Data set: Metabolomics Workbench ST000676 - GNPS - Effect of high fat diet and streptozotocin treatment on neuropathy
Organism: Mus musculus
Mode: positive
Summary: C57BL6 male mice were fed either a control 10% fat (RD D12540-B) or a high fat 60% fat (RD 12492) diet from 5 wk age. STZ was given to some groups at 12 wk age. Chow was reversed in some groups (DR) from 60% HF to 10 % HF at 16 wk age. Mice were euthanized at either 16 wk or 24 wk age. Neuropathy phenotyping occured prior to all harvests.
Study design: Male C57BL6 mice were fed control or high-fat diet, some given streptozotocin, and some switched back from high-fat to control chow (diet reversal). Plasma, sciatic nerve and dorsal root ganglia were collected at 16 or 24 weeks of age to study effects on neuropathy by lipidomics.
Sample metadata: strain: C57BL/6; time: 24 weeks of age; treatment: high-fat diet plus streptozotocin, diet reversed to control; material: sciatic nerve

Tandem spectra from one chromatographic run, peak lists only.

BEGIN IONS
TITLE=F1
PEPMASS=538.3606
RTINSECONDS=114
184.0719 62
229.0013 43
259.0100 129
339.2940 50
409.1255 46
436.1730 89
437.1763 205
465.1798 186
480.3376 442
493.2314 55
521.1815 72
521.2429 64
532.3472 41
538.3592 999
END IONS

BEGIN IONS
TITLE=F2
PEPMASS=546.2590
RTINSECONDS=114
104.1070 24
161.9619 16
179.9841 25
321.2105 28
341.2942 13
443.2290 12
457.2044 59
486.2660 93
487.2698 328
500.2479 12
503.2130 105
518.2526 59
529.3846 14
546.2543 999
END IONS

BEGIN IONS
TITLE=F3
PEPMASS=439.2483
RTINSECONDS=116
101.0230 25
107.0892 41
133.0662 42
135.0782 82
161.1296 36
207.1001 96
263.1259 73
266.2797 42
267.2863 164
285.2972 110
319.1937 125
421.2856 122
422.3651 26
439.2487 999
END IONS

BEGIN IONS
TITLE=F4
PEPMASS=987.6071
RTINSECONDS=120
339.2866 28
367.2851 117
419.2477 13
441.1689 8
459.1907 7
462.2861 24
462.3067 16
480.3085 270
508.3054 138
510.3459 20
532.3461 11
533.3417 20
987.6088 999
END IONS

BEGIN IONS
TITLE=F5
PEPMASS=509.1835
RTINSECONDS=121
367.2835 189
368.2872 999
453.1234 51
509.1874 131
END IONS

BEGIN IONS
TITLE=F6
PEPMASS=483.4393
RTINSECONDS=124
89.0605 178
90.0635 34
104.1078 21
133.0853 270
134.0897 87
177.1107 144
178.1147 73
195.1229 37
239.1491 37
240.1506 27
283.1746 999
284.1781 887
466.3806 577
END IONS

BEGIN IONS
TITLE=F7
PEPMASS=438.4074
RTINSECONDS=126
89.0605 170
133.0858 281
151.0958 32
155.0098 24
177.1115 83
195.1225 40
239.1490 999
266.2840 486
284.2947 238
364.2609 56
395.2557 24
420.2866 230
421.3528 503
END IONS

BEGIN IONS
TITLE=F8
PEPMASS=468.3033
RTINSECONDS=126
89.0613 70
177.1107 73
283.1758 310
296.3073 43
308.2865 66
308.3054 56
327.2915 566
407.2661 34
425.3454 48
450.2893 32
450.3095 195
451.3701 85
466.4029 29
468.3098 999
END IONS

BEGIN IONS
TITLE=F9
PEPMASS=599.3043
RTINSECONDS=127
69.0467 72
111.0922 129
119.0863 114
184.0712 46
217.1600 53
219.1727 401
346.1776 56
436.2506 57
470.2288 262
503.2548 46
526.2915 114
531.2725 491
539.2117 87
599.3074 999
END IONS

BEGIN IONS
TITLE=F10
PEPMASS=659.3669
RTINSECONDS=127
87.0587 64
128.1178 18
129.1020 472
129.1349 25
170.1248 23
171.1084 15
553.2423 145
599.1631 21
623.2850 65
659.3691 999
END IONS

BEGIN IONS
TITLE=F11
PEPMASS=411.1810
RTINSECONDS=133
59.0586 30
105.0669 50
119.0860 41
133.0646 445
215.1040 22
277.0974 16
295.1876 42
308.1499 17
310.1711 495
327.0760 44
351.1914 170
351.2455 37
370.2150 199
411.1800 999
END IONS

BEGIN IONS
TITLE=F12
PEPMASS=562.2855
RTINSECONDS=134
161.9582 26
162.9547 28
341.3081 25
379.2570 20
433.1501 39
439.8154 28
441.2056 809
452.1796 22
459.2123 35
502.2602 999
503.2529 232
531.2773 47
END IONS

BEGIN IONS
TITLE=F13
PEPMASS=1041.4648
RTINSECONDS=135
184.0732 23
509.3745 26
510.3563 299
511.3659 212
553.2567 962
555.2774 24
578.3056 51
981.5155 59
981.5479 38
981.5704 45
1003.4860 35
1003.5224 35
1003.5457 28
1041.4777 999
END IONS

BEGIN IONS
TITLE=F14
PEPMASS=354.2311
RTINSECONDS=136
139.0786 27
267.1931 22
294.2644 40
295.1944 999
295.2606 43
296.2056 51
313.1953 32
313.2084 26
336.2938 30
337.2574 43
354.2338 416
END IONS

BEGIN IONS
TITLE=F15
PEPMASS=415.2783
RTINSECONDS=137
119.0848 105
295.1943 999
313.2074 52
355.2154 203
415.2806 361
END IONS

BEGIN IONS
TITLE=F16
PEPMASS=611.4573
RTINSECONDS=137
295.1937 812
313.2021 79
355.2109 40
355.2345 32
483.2901 49
524.3910 49
538.2343 21
551.4346 999
553.2643 22
569.4410 29
575.1865 29
END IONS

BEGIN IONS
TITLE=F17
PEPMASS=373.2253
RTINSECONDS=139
235.1455 133
264.2422 159
283.2708 87
284.2711 330
295.1952 999
313.3301 262
320.3079 66
332.2683 94
338.2778 81
338.3015 98
338.3265 61
355.2247 187
356.1071 125
356.2884 160
END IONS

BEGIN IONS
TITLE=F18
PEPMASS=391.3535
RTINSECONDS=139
59.0628 108
71.0893 30
113.1329 34
121.0288 21
149.0226 999
167.0332 141
261.1483 30
279.1570 72
331.1519 25
391.3544 258
END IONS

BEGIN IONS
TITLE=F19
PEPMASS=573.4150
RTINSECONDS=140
261.0451 42
295.1346 11
295.1824 24
316.9093 8
317.1923 36
453.1837 262
454.1892 10
471.1920 53
513.1026 16
513.2113 34
513.2330 39
528.3514 16
532.1691 7
573.4136 999
END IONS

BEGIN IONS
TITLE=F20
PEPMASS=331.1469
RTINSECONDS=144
119.0849 28
149.0228 54
150.0255 36
205.0983 80
220.1237 551
223.1453 41
225.0657 42
235.1466 670
236.1174 83
237.1632 28
251.1427 70
313.1365 36
314.1512 68
331.1460 999
END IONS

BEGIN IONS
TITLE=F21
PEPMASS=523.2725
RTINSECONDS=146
59.0616 138
104.1125 7
184.0724 40
185.0763 10
211.1040 7
235.1478 34
267.1310 15
327.2148 12
331.1471 19
403.2093 73
505.3293 6
505.3483 6
505.3705 6
523.2725 999
END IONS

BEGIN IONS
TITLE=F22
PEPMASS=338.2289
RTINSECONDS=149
59.0619 999
59.0888 24
60.0647 170
60.0829 198
149.0184 106
159.1176 30
181.0283 32
236.9725 49
254.1540 38
279.1576 152
280.1026 40
321.2318 57
321.2559 42
END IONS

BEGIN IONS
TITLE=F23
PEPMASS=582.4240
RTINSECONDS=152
184.0726 53
506.3604 64
522.2769 22
524.3672 999
526.1878 33
582.4223 196
END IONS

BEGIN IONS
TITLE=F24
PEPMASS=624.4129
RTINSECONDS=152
59.0622 127
149.0185 12
465.2213 16
503.8168 22
504.2966 17
504.3127 17
506.2863 17
562.2993 18
562.3271 35
562.3528 18
564.4449 12
607.3298 12
607.3854 24
624.4130 999
END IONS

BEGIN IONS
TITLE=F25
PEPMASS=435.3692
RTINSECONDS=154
89.0571 75
133.1042 52
147.0199 69
177.1061 68
183.0430 92
229.0046 186
239.1486 868
261.0465 55
375.2378 88
377.1130 132
400.3241 68
417.3492 69
418.2305 93
435.3627 999
END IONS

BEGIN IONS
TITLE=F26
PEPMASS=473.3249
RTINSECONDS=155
59.0634 40
85.0288 10
315.2202 8
353.2758 11
473.3233 999
END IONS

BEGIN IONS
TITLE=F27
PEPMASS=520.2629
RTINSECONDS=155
147.0179 55
321.0258 265
377.0910 859
433.1533 311
447.1789 33
459.2099 110
503.2281 999
503.3009 54
503.3199 38
503.3997 22
518.6152 22
520.2672 668
END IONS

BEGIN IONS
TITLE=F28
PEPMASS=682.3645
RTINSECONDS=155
525.1826 22
581.2374 101
637.3038 224
680.1826 6
682.3627 999
END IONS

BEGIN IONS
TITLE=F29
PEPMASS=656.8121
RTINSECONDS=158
525.1825 32
526.1854 44
527.1837 92
581.2406 192
582.2480 86
583.2497 365
584.2526 28
637.3059 587
638.3127 54
639.3127 999
640.3156 102
654.3309 97
656.8097 241
END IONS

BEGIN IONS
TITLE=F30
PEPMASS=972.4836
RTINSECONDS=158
581.2415 128
637.3050 999
638.3127 83
654.3320 392
655.3361 27
972.4828 355
END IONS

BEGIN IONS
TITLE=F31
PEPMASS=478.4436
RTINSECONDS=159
88.1121 623
123.1181 14
167.9952 38
230.0013 19
281.0424 14
306.3130 240
324.3234 159
337.2705 16
377.1237 33
443.3234 27
460.3207 231
478.4444 999
END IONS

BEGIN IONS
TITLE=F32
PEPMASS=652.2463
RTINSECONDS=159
184.0743 96
185.0813 29
570.2512 51
579.2368 52
635.2859 999
635.3595 43
635.3773 33
637.2849 117
643.3124 55
644.3206 109
END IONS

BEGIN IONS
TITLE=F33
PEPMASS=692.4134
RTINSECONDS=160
119.0843 59
545.2535 70
563.2640 109
577.5220 323
601.3306 36
659.2894 44
675.3882 999
675.4868 21
692.4178 534
END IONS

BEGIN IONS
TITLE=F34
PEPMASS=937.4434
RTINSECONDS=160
301.1411 365
659.2883 938
937.4410 999
END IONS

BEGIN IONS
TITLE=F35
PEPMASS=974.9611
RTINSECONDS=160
581.2357 149
637.3053 999
638.3061 142
639.3133 56
654.3318 229
655.3304 31
656.3364 20
659.2875 677
660.2911 57
966.4467 48
974.9594 895
END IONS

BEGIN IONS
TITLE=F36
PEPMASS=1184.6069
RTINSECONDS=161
397.1984 49
411.1811 26
531.2755 999
548.3018 151
637.3043 89
654.3319 37
1184.6021 664
END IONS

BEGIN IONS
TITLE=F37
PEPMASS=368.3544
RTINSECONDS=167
88.1129 120
89.1152 75
280.0942 13
309.2125 74
309.2777 642
323.3080 34
368.3533 999
END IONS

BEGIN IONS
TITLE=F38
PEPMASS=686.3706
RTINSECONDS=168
149.0231 36
279.1614 47
355.0585 20
369.1810 60
391.2830 140
429.1047 21
557.2111 67
613.2704 137
626.2217 22
669.3321 999
669.4885 50
669.5203 62
686.3636 291
END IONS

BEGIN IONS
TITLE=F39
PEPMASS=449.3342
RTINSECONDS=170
59.0623 354
97.0763 19
102.1253 10
305.2457 17
368.3275 36
403.3731 19
432.2856 69
449.3392 999
END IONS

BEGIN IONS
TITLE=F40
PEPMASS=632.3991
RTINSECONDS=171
83.0929 11
88.1128 8
101.1112 29
102.1278 348
320.3063 10
469.3386 25
531.2729 27
532.3024 13
533.2748 57
571.1712 14
597.3966 7
632.3948 999
END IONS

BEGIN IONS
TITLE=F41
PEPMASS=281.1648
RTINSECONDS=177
121.0271 49
122.0339 29
123.0331 36
149.0219 546
150.0265 830
151.0279 999
205.0892 25
206.0886 61
207.0902 193
281.1665 203
END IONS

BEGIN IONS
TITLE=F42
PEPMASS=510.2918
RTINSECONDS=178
86.0968 12
104.1063 64
124.9377 8
124.9988 15
167.9788 50
184.0725 88
283.1784 19
449.2410 291
467.2373 7
492.3600 11
493.4069 30
508.6659 8
508.7487 7
510.2932 999
END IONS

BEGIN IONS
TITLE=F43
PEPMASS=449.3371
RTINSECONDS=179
59.0624 294
149.0286 6
295.3140 18
307.1613 14
366.1477 20
389.2882 10
449.3430 999
END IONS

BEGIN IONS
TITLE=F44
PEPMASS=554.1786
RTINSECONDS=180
207.0320 72
223.0636 228
266.9991 124
281.0510 183
297.0872 38
341.0202 26
355.0705 553
371.1001 999
420.1881 90
503.1237 24
519.1366 48
537.1531 114
537.4352 24
554.1753 321
END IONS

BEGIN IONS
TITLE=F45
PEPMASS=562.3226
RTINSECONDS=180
119.0852 111
149.0258 142
229.0035 71
263.1304 179
421.3362 455
435.1764 157
501.1757 292
501.1963 279
504.2687 68
526.2538 196
531.2745 478
545.2775 371
545.3044 101
562.3229 999
END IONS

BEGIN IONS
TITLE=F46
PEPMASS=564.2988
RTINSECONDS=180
161.9634 29
309.2766 52
443.2250 498
461.2292 82
504.2747 999
564.2991 607
END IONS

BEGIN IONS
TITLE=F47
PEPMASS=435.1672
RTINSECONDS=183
59.0629 13
98.9818 15
131.0274 23
144.9448 32
157.0809 40
165.0320 86
183.0422 179
216.9468 25
229.0002 385
301.1427 18
374.9363 23
379.1072 108
417.3376 13
435.1698 999
END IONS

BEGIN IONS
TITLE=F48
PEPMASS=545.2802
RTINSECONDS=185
165.0299 25
183.0407 116
229.0016 261
379.1058 92
435.1690 999
545.2800 483
END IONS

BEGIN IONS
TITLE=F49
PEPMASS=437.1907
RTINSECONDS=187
149.0223 23
150.0279 15
167.0341 10
217.0531 37
235.0598 12
256.9683 16
261.0432 67
303.1216 13
339.2938 10
377.1284 253
377.2003 11
392.2906 53
395.1492 10
437.1935 999
END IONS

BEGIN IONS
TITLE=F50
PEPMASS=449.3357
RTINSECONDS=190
59.0622 276
104.9925 70
147.0202 21
243.0181 56
307.2505 24
315.2256 70
367.2819 999
389.2630 327
417.1618 32
449.3388 828
END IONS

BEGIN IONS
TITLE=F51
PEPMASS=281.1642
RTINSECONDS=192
121.0267 41
122.0291 23
123.0335 23
149.0226 625
150.0259 823
151.0275 999
205.0873 39
206.0882 97
207.0903 166
281.1639 274
END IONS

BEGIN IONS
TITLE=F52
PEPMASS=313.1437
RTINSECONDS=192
57.0725 24
83.0853 34
91.0540 913
142.0863 39
149.0236 999
205.0878 356
239.0735 77
253.2491 29
271.1698 27
281.2526 62
295.1935 28
295.2943 35
296.1962 42
313.1426 714
END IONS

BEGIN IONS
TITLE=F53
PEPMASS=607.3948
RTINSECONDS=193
301.1418 830
323.2261 999
329.2452 577
341.2293 28
341.2571 44
547.2411 35
565.1827 24
607.3919 753
END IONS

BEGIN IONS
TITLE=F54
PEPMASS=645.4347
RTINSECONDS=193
301.0649 24
301.1402 999
367.2822 131
END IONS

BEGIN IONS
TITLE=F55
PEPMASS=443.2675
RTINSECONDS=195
309.2098 375
323.2254 999
324.2276 21
341.2365 44
383.2524 306
END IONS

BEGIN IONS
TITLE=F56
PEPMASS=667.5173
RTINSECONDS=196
309.2099 139
323.2242 143
327.2250 7
383.2470 36
607.4991 160
665.3786 5
667.5206 999
END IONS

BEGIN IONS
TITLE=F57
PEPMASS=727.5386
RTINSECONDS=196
309.2113 108
323.2264 63
383.2497 75
443.2660 180
607.4991 113
667.5202 999
727.5359 175
END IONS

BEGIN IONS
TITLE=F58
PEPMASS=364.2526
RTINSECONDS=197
57.0741 36
253.2491 44
253.2610 27
254.2542 60
255.2590 146
273.2691 45
323.2249 996
327.2917 129
328.2888 92
329.2461 40
329.2966 999
341.2346 57
346.3118 37
347.3075 670
END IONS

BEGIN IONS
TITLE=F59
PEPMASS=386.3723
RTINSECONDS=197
59.0635 581
95.0850 84
109.0705 56
151.1499 97
326.2213 78
333.3291 66
351.2835 94
351.3181 121
368.2789 69
368.3466 55
369.1283 55
369.2859 97
369.3656 187
386.3759 999
END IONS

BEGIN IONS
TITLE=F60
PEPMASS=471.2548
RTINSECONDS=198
59.0633 13
301.1345 22
327.2932 56
328.2929 268
329.2496 23
411.1907 15
411.2489 43
413.2628 194
427.1948 10
436.2877 65
436.2988 36
454.3068 92
454.3446 16
471.2584 999
END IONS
